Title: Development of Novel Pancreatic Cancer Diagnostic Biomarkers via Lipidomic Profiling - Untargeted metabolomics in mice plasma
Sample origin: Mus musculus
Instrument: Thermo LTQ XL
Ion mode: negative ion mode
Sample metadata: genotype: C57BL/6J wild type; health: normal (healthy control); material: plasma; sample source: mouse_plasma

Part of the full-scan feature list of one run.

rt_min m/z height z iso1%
3.68 378.239 7.4e4 - -
3.69 613.325 8.8e4 - -
3.73 303.231 1.9e5 - -
3.73 327.231 1.6e5 - -
3.73 525.278 1.1e5 - -
3.73 250.143 8.8e4 - -
3.74 500.274 4.0e5 1 26
3.74 554.298 1.2e5 - -
3.74 566.333 1.1e5 - -
3.76 476.275 6.5e5 1 26
3.76 279.231 3.2e5 - -
3.76 249.148 1.5e5 - -
3.78 270.206 1.1e5 - -
3.78 405.219 1.0e5 - -
3.80 612.326 4.1e5 1 34
3.81 588.326 6.8e5 1 34
3.83 524.274 4.3e5 1 30
3.84 500.274 5.0e5 1 27
3.85 564.326 3.3e6 1 29
3.85 504.306 2.7e5 - -
3.85 295.226 1.3e5 - -
3.88 476.275 8.3e5 1 24
3.88 419.234 5.5e5 1 23
3.88 284.221 5.2e5 - -
3.88 615.319 3.6e5 1 33
3.88 240.195 2.8e5 - -
3.88 554.298 1.3e5 - -
3.90 415.222 1.2e5 - -
3.95 542.333 8.9e4 - -
3.95 168.988 7.6e4 - -
3.95 333.226 1.4e5 - -
3.96 257.210 7.3e4 - -
3.96 608.314 7.3e4 - -
3.98 112.985 1.7e5 - -
3.99 363.245 1.8e5 - -
3.99 191.027 1.0e5 - -
4.01 566.342 5.1e5 1 28
4.01 590.341 1.9e5 - -
4.02 319.219 1.4e5 - -
4.02 172.966 1.4e5 - -
4.05 335.214 5.3e5 - -
4.07 540.326 4.9e6 1 27
4.07 480.306 4.1e5 - -
4.07 478.290 1.4e5 - -
4.09 255.231 4.5e5 - -
4.09 376.294 3.1e5 - -
4.09 452.275 3.0e6 1 22
4.09 377.261 6.8e5 - -
4.09 417.237 3.9e5 - -
4.09 511.307 2.8e5 - -
4.09 254.211 1.7e5 - -
4.10 299.257 4.7e5 - -
4.10 433.250 3.2e5 - -
4.11 285.241 3.3e5 - -
4.11 530.298 1.5e5 - -
4.11 325.272 1.5e5 - -
4.11 311.257 1.5e5 - -
4.12 313.273 4.3e5 - -
4.14 297.241 2.3e5 - -
4.15 506.322 1.5e5 - -
4.16 566.342 2.0e6 1 29
4.16 172.966 1.4e5 - -
4.17 478.291 6.9e5 - -
4.17 281.247 1.3e5 - -
4.18 301.215 1.8e5 - -
4.21 271.226 9.1e5 1 17
4.22 377.261 4.4e5 - -
4.23 465.301 2.1e6 1 30
4.23 298.237 1.1e6 1 18
4.23 433.250 9.6e5 1 26
4.26 277.216 2.3e5 - -
4.26 493.369 1.4e5 - -
4.28 479.317 1.5e5 - -
4.29 349.229 1.4e5 - -
4.31 312.252 3.0e6 1 19
4.31 268.226 1.6e6 1 17
4.31 297.241 1.5e5 - -
4.31 172.966 8.6e4 - -
4.32 447.266 3.0e6 1 28
4.32 554.342 2.6e5 - -
4.36 112.985 3.7e5 - -
4.36 248.959 1.1e5 - -
4.37 253.216 1.8e5 - -
4.37 526.348 1.3e5 - -
4.40 325.273 1.2e5 - -
4.40 327.231 3.1e6 1 21
4.40 283.241 2.6e5 - -
4.40 419.253 1.6e5 - -
4.41 745.605 2.4e5 - -
4.42 191.027 8.9e5 - -
4.42 669.574 3.3e5 1 41
4.44 659.545 1.8e5 - -
4.45 303.231 5.9e5 - -
4.48 349.260 6.4e5 - -
4.48 351.258 2.0e5 - -
4.49 327.288 3.8e5 - -
4.50 347.250 2.0e6 1 21
4.50 299.257 5.6e5 - -
4.50 341.304 3.4e5 - -
4.50 389.206 2.7e5 - -
4.51 363.245 5.7e6 1 22
4.51 568.358 1.3e6 - -
4.52 279.231 2.6e6 1 19
4.53 461.281 8.1e5 - -
4.53 326.268 6.7e5 - -
4.53 282.242 3.6e5 - -
4.53 405.291 3.5e5 - -
4.53 488.281 2.6e5 - -
4.55 239.236 1.7e5 - -
4.56 480.306 1.5e6 1 25
4.56 374.249 6.9e5 1 24
4.56 283.262 2.1e5 - -
4.56 569.362 3.9e5 - -
4.57 389.260 2.5e5 - -
4.58 205.043 2.9e5 - -
4.58 172.966 2.0e5 - -
4.64 330.245 2.9e5 - -
4.66 329.246 2.2e5 - -
4.68 461.281 4.0e6 1 28
4.68 326.268 3.6e6 1 21
4.69 299.257 3.2e5 - -
4.72 112.985 3.0e5 - -
4.74 459.319 4.1e5 - -
4.75 377.261 6.3e5 - -
4.75 255.231 4.8e5 - -
4.77 475.296 2.1e7 1 30
4.77 340.283 1.9e7 1 21
4.77 296.257 9.3e6 1 18
4.77 431.307 4.6e5 - -
4.78 115.320 4.2e5 - -
4.82 857.512 9.1e5 1 52
4.83 477.258 3.8e5 - -
4.84 311.166 2.4e5 - -
4.84 833.511 8.3e5 1 48
4.84 281.246 8.1e5 - -
4.84 465.300 6.4e5 - -
4.84 883.527 3.2e5 - -
4.84 325.181 2.6e5 - -
4.85 539.338 6.7e5 - -
4.85 369.334 3.7e5 - -
4.86 404.325 1.0e6 - -
4.86 341.303 4.6e5 - -
4.86 355.318 3.8e5 - -
4.86 383.350 2.6e5 - -
4.88 191.027 7.2e5 - -
4.93 395.281 2.2e5 - -
4.98 391.276 9.8e6 1 24
4.98 377.291 1.7e6 1 23
4.98 375.281 1.5e6 1 23
4.98 411.258 1.4e6 1 22
4.98 427.252 6.6e5 - -
4.98 897.515 3.9e5 - -
4.98 431.306 3.5e5 - -
5.00 489.312 2.1e6 1 29
5.00 354.299 1.6e6 1 24
5.00 310.273 7.7e5 - -
5.03 402.280 2.4e5 - -
5.05 874.518 9.7e4 - -
5.07 417.291 2.2e5 - -
5.08 849.516 3.2e5 1 64
5.09 899.531 1.5e5 - -
5.09 325.182 1.3e5 - -
5.09 311.166 1.2e5 - -
5.10 339.197 1.1e5 - -
5.12 115.312 3.7e5 - -
5.12 145.945 3.1e5 - -
5.12 115.291 1.9e5 - -
5.12 106.054 1.8e5 - -
5.13 77.193 3.3e5 - -
5.13 77.204 2.3e5 - -
5.14 885.543 1.2e6 1 50
5.14 93.401 2.8e5 - -
5.14 875.530 1.4e5 - -
5.15 465.300 3.0e5 - -
5.18 489.312 2.6e6 1 32
5.18 354.299 2.1e6 1 21
5.18 861.544 2.6e5 - -
5.19 881.520 2.0e5 - -
5.27 324.288 3.7e6 1 21
5.28 503.327 1.1e7 1 32
5.28 368.314 8.4e6 1 24
5.28 459.338 1.8e5 - -
5.30 115.338 2.1e5 - -
5.30 106.057 1.7e5 - -
5.32 402.280 5.0e5 - -
5.32 505.289 4.6e5 - -
5.32 370.275 3.8e5 - -
5.32 115.313 3.7e5 - -
5.32 833.520 2.3e5 - -
5.33 145.946 2.9e5 - -
5.33 465.301 2.7e5 - -
5.33 77.197 2.2e5 - -
5.33 883.535 2.0e5 - -
5.33 367.238 3.3e5 - -
5.36 353.303 3.8e5 - -
5.36 393.253 3.4e5 - -
5.36 77.193 2.5e5 - -
5.36 369.334 2.5e5 - -
5.36 397.365 2.5e5 - -
5.36 93.405 2.5e5 - -
